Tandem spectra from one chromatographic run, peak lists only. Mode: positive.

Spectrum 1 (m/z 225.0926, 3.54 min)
m/z	intensidade
100.0396	100
145.0200	42
147.1429	290
163.0958	155
165.0320	192
181.0270	1000
187.9907	102
205.0845	490
206.2008	196
207.0220	153
208.0533	108

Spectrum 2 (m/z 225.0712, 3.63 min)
m/z	intensidade
101.0220	176
122.0212	101
127.0843	259
135.9905	408
137.1487	90
138.0841	94
151.0321	264
159.8966	104
162.9902	110
165.0942	277
177.0220	85
180.0217	134
181.0363	1000
190.9591	215
195.9281	310
201.1152	54
204.9787	417
205.1898	244
207.0524	183
207.9895	145
209.1039	362

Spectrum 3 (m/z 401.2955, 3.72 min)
m/z	intensidade
131.0553	48
133.0486	1000
133.9842	83
145.0294	503
171.0481	89
177.1031	341
189.0492	266
195.0868	279
207.0724	305
215.1168	281
216.0799	47
221.1106	111
223.0628	53
225.0644	104
233.0823	78
239.1457	179
251.1472	442
295.1259	332
299.0840	63
313.1733	509
314.0792	46
314.3069	58
336.1758	62
339.0745	146
340.0512	84
342.1161	76
356.1034	82
357.1776	309
365.1568	59
368.1691	55
371.0546	65
382.0177	106
383.1431	315
384.1553	163
385.1655	88
392.1026	74

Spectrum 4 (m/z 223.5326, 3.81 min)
m/z	intensidade
110.9524	261
111.0872	195
112.0529	271
121.0842	936
146.8952	149
159.1113	46
164.9594	335
178.0549	931
181.0706	786
187.0532	196
193.0109	996
201.0852	423
204.1861	400
205.0219	1000
206.2090	419
210.0531	271

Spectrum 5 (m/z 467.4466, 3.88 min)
m/z	intensidade
199.1158	264
253.0140	338
268.1620	251
277.0797	395
288.9282	362
306.9492	202
317.0558	225
324.8343	175
334.1443	825
335.0598	429
336.1281	303
337.0549	268
343.0782	321
357.1156	266
360.8807	402
361.2168	369
361.9988	194
379.0713	612
379.2664	214
381.0892	515
405.1279	274
406.9401	372
407.1140	271
422.1851	234
423.1237	1000
423.2772	343
424.0801	206
424.2645	191
430.0903	171
431.2340	254
432.1086	218
448.1479	393
448.9811	238
449.1989	543
450.1111	197
451.1129	190

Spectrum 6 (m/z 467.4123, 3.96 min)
m/z	intensidade
229.1097	225
232.1155	195
249.2410	236
262.0460	268
273.0566	306
291.1468	182
305.9903	426
313.3030	200
315.9852	318
317.1322	425
320.0536	301
330.1469	397
331.8344	336
334.1962	840
335.0260	228
336.1658	868
348.0531	187
366.0638	627
367.0216	259
384.1156	394
390.4282	633
405.1224	170
406.1154	347
408.9598	272
423.1215	1000
423.3381	205
429.7404	257
430.2096	198
435.0842	229
438.9598	194
440.1459	233
445.1324	277
448.1306	831
449.1960	649
450.1565	485
451.2413	190

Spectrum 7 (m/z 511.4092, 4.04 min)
m/z	intensidade
149.0438	69
170.0840	71
264.2717	68
272.8968	144
289.0218	80
291.2091	64
307.1470	130
311.1710	84
331.1154	116
335.2028	158
379.0201	115
380.2686	192
381.9904	93
394.0830	82
405.1168	218
409.8656	133
421.1433	111
422.1105	106
423.0964	347
448.1782	69
449.2500	126
451.3033	71
451.9908	85
465.1474	106
467.2076	1000
468.2399	67
469.3321	128
476.1168	68
480.0218	81
480.9999	69
492.2223	863
492.8836	72
493.2054	435
493.9755	153
494.2350	141
494.7804	69

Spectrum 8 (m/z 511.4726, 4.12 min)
m/z	intensidade
206.0840	252
216.1780	464
250.0532	120
259.2401	76
261.0532	363
284.0219	176
291.1156	368
305.1130	430
336.1033	670
348.0217	195
356.9066	409
361.6871	66
378.0841	122
401.0511	112
405.1404	857
409.3357	158
418.0217	209
423.0276	311
423.2676	291
429.0534	370
446.8034	277
449.1094	385
449.8656	141
465.0168	68
467.2334	1000
467.9582	96
468.3261	158
476.1004	63
476.9591	203
479.8655	166
488.4265	91
492.1854	99
492.9323	401
493.2133	390
494.1016	203
494.3008	526

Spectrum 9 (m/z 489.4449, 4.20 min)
m/z	intensidade
145.0672	550
171.1383	101
177.0447	630
189.0378	594
195.1218	143
207.0283	157
215.1153	500
221.1028	303
232.2770	137
239.1034	1000
240.0592	169
244.8357	162
251.0247	231
259.1807	121
283.1449	513
295.1237	753
296.0643	163
313.1813	120
327.1216	168
339.1394	236
357.1968	150
371.2064	361
383.1593	264
401.2363	779
402.2552	192
403.9594	169
419.1445	98
429.9957	100
444.2760	140
445.1848	548
446.1970	123
452.1221	107
461.9023	97
471.2517	255
472.1389	137
473.2467	148

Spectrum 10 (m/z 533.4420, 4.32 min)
m/z	intensidade
171.0642	109
177.0962	328
189.0281	180
215.0727	469
221.0964	242
232.9605	301
239.1212	565
240.0785	80
251.1269	173
283.2650	277
286.9593	66
295.1807	539
309.1131	92
327.1316	141
339.1202	488
367.8979	73
371.2600	87
382.9667	103
383.2021	194
384.2340	70
401.1163	127
427.1884	247
428.2307	123
429.7411	102
437.0153	75
445.1774	611
446.1965	118
470.9998	162
489.2320	1000
490.3182	174
491.0222	87
499.1473	64
514.1439	119
515.1675	269
516.2000	71
517.2268	71

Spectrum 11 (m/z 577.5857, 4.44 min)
m/z	intensidade
177.0746	632
188.9572	266
195.1728	222
215.0474	184
220.8169	118
221.1019	359
239.0732	717
251.0576	127
265.0922	172
283.0746	265
283.2810	323
283.9282	176
295.0685	415
303.1013	221
308.9806	163
327.1723	563
328.3342	279
339.1341	235
358.9922	153
371.2105	233
383.1255	845
427.0875	167
427.3360	154
442.0534	231
445.3531	182
470.9921	107
489.2226	523
499.9280	125
506.0845	145
513.9280	122
515.0120	195
533.0610	178
533.2515	1000
534.1501	203
539.6545	169
559.2473	498

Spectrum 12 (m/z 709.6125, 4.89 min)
m/z	intensidade
239.0011	265
265.0722	377
267.3038	331
294.9913	405
327.1225	330
354.0888	281
383.2014	340
399.9592	260
427.1356	266
431.1953	262
445.3326	301
447.1145	1000
448.1101	570
471.0030	259
478.9611	770
495.3974	312
554.7326	278
577.3026	400
579.9446	436
583.4976	300
603.9602	314
611.3098	306
612.0369	312
621.3228	460
645.2645	266
645.9243	346
646.9842	398
664.7211	376
665.2827	861
671.8705	338
672.1010	653
674.2390	340
690.0727	558
692.0015	535
692.2485	358
699.1168	280

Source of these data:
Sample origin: Fungi
Instrument: amaZon X
Preparation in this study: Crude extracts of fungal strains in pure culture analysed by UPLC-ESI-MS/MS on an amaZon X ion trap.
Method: UPLC-ESI-MS/MS, amaZon X
Material: crude extract of pure fungal culture
Setting: root endosphere isolate
Data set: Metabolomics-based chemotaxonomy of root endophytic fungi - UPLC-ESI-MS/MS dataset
